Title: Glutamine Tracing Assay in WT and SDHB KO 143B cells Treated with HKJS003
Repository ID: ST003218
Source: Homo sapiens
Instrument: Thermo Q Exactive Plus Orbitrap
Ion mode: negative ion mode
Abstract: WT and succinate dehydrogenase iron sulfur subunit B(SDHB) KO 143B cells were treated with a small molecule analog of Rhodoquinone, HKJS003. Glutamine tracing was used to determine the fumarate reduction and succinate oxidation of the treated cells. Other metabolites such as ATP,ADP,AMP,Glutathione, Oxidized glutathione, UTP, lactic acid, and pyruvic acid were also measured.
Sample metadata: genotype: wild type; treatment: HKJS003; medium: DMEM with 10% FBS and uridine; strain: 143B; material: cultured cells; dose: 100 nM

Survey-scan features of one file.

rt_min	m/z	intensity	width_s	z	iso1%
9.68	447.818	5.5e4	14	-	-
9.69	534.805	1.1e5	19	-	-
9.71	512.823	4.0e5	14	-	-
9.71	98.973	2.6e5	17	-	-
9.71	222.057	1.7e5	10	-	-
9.71	133.009	1.5e5	6	-	-
9.71	232.990	1.5e5	13	-	-
9.71	278.975	1.3e5	11	-	-
9.71	136.029	1.2e5	7	-	-
9.71	610.800	1.0e5	13	-	-
9.71	374.957	1.0e5	14	-	-
9.71	242.990	8.1e4	9	-	-
9.71	136.961	7.0e4	17	-	-
9.71	260.125	6.6e4	16	-	-
9.71	111.008	6.2e4	12	-	-
9.73	495.183	4.3e5	13	1	24
9.73	158.925	2.5e5	19	-	-
9.73	150.979	2.0e5	13	-	-
9.73	165.019	1.2e5	13	-	-
9.73	196.950	1.1e5	17	-	-
9.73	266.922	9.6e4	12	-	-
9.73	150.001	6.4e4	12	-	-
9.73	232.902	5.8e4	20	-	-
9.74	339.992	6.1e4	9	-	-
9.74	532.844	5.9e4	20	-	-
9.76	225.061	3.7e5	13	-	-
9.76	161.045	3.4e5	17	-	-
9.76	509.199	2.6e5	14	1	28
9.76	390.901	1.8e5	15	-	-
9.76	225.089	1.7e5	6	-	-
9.76	467.151	1.6e5	14	-	-
9.76	198.917	1.4e5	62	-	-
9.76	237.089	1.4e5	10	-	-
9.76	230.105	1.2e5	10	-	-
9.76	326.935	1.1e5	10	-	-
9.76	434.865	1.1e5	22	-	-
9.76	454.839	8.6e4	24	-	-
9.76	510.861	7.9e4	16	-	-
9.76	246.968	7.6e4	12	-	-
9.76	330.880	6.9e4	17	-	-
9.76	267.100	6.8e4	9	-	-
9.76	227.105	6.5e4	9	-	-
9.76	245.079	5.7e4	3	-	-
9.76	226.109	5.7e4	4	-	-
9.76	222.078	5.6e4	4	-	-
9.76	308.924	5.3e4	12	-	-
9.76	227.069	5.3e4	4	-	-
9.76	412.870	1.6e5	18	-	-
9.76	269.916	1.6e5	13	1	21
9.78	173.046	3.2e5	13	-	-
9.78	160.051	3.2e5	13	-	-
9.78	198.893	2.5e5	25	-	-
9.78	184.062	2.5e5	12	-	-
9.78	182.996	2.2e5	32	-	-
9.78	183.067	1.9e5	12	-	-
9.78	277.033	1.8e5	13	-	-
9.78	191.057	1.7e5	13	-	-
9.78	200.094	1.6e5	10	-	-
9.78	188.057	1.6e5	12	-	-
9.78	133.059	1.5e5	12	-	-
9.78	211.073	1.5e5	6	-	-
9.78	142.040	1.2e5	12	-	-
9.78	424.165	8.1e4	26	-	-
9.78	130.094	7.3e4	13	-	-
9.80	437.177	2.3e5	22	1	23
9.80	179.884	2.2e5	23	-	-
9.80	199.062	1.7e5	9	-	-
9.80	136.990	1.6e5	39	-	-
9.80	395.130	1.5e5	16	-	-
9.80	226.073	1.2e5	12	-	-
9.80	299.015	1.1e5	12	-	-
9.80	336.888	1.0e5	23	-	-
9.80	240.089	9.4e4	10	-	-
9.80	252.101	8.5e4	6	-	-
9.80	356.862	8.0e4	27	-	-
9.80	231.089	7.2e4	6	-	-
9.80	236.096	7.0e4	19	-	-
9.80	264.101	6.9e4	7	-	-
9.80	134.061	6.6e4	32	-	-
9.80	104.034	6.4e4	6	-	-
9.80	296.127	6.2e4	7	-	-
9.80	282.111	6.2e4	12	-	-
9.80	136.039	6.1e4	12	-	-
9.80	271.095	5.7e4	7	-	-
9.80	352.891	5.2e4	7	-	-
9.80	258.100	5.2e4	7	-	-
9.80	254.105	5.2e4	9	-	-
9.81	423.162	3.4e5	24	-	-
9.83	409.146	4.3e5	23	1	22
9.83	170.996	1.3e5	41	-	-
9.83	387.010	1.1e5	10	1	7
9.83	176.889	1.0e5	26	-	-
9.83	265.148	9.6e4	35	-	-
9.83	394.847	9.0e4	13	-	-
9.83	208.084	9.0e4	12	-	-
9.83	125.023	7.7e4	19	-	-
9.83	255.913	5.5e4	14	1	25
9.83	206.163	5.3e4	7	-	-
9.83	278.982	1.1e5	10	-	-
9.85	94.003	4.3e5	6	-	-
